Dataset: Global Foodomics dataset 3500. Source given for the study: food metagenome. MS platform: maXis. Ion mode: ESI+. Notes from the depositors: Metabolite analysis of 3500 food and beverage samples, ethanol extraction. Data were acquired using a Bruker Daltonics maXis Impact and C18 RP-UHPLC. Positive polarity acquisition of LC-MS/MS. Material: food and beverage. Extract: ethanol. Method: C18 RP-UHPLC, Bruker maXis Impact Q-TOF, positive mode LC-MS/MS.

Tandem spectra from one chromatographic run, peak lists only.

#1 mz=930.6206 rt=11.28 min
strong (>30%): 930.6164
medium (5-30%): 87.0434 417.2393 533.3292 591.3680 601.5181 928.1443 928.6407
weak (<5%): 157.1221 475.2878 577.5217 649.4070 707.4537 823.5372

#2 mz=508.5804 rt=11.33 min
strong (>30%): 508.5801
weak (<5%): 506.5617

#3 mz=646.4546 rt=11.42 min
strong (>30%): 264.2698 282.2783 322.2055 380.2431 389.2565 447.2937 505.3397 563.3734

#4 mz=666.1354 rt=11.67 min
strong (>30%): 351.2169 380.2454 389.2492 409.2702 438.2812 447.2810 452.2854 467.3093 475.2888 496.3336 621.4211

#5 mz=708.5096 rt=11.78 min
strong (>30%): 495.2689 551.3293 552.3327 607.3909 608.3956 663.4529 664.4581
medium (5-30%): 439.2045 496.2689 553.3307 609.3950 665.4583 705.4702
weak (<5%): 705.8030

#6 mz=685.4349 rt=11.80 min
strong (>30%): 685.4349

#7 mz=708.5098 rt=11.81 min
strong (>30%): 495.2646 551.3281 552.3318 607.3908 608.3947 663.4528 664.4554
medium (5-30%): 439.2011 496.2706 553.3345 609.3975 665.4583
weak (<5%): 497.2715 708.5098

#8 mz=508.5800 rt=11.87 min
strong (>30%): 508.5800
weak (<5%): 492.5484

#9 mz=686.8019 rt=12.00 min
strong (>30%): 686.7981
medium (5-30%): 380.2403 411.3458 412.3396 433.3301 439.3778 467.3159 467.4070 495.4373 505.3377 523.4692 615.4947 616.5082
weak (<5%): 371.2433

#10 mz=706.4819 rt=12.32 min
strong (>30%): 706.4824
medium (5-30%): 409.2651 577.5203 663.4420 679.4580

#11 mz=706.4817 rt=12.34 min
strong (>30%): 706.4828
medium (5-30%): 438.2845 467.3131 577.5205

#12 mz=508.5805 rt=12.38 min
strong (>30%): 508.5818
medium (5-30%): 507.3290

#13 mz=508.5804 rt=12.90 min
strong (>30%): 508.5817
weak (<5%): 256.2952

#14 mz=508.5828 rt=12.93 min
strong (>30%): 508.5808
medium (5-30%): 507.3318
weak (<5%): 507.2982

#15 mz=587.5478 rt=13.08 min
strong (>30%): 587.5482
weak (<5%): 587.4413

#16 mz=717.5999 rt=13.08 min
strong (>30%): 717.5998
medium (5-30%): 411.3490 433.3208 439.3741 461.3632 597.4901 619.4782
weak (<5%): 577.5244 598.4865 601.5101 603.5330

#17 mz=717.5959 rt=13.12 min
strong (>30%): 717.5989
medium (5-30%): 411.3483 433.3318 439.3826 461.3556 574.4866 577.5184 578.5172 579.5311 597.4846 601.5139 603.5351 619.4705
weak (<5%): 573.4911
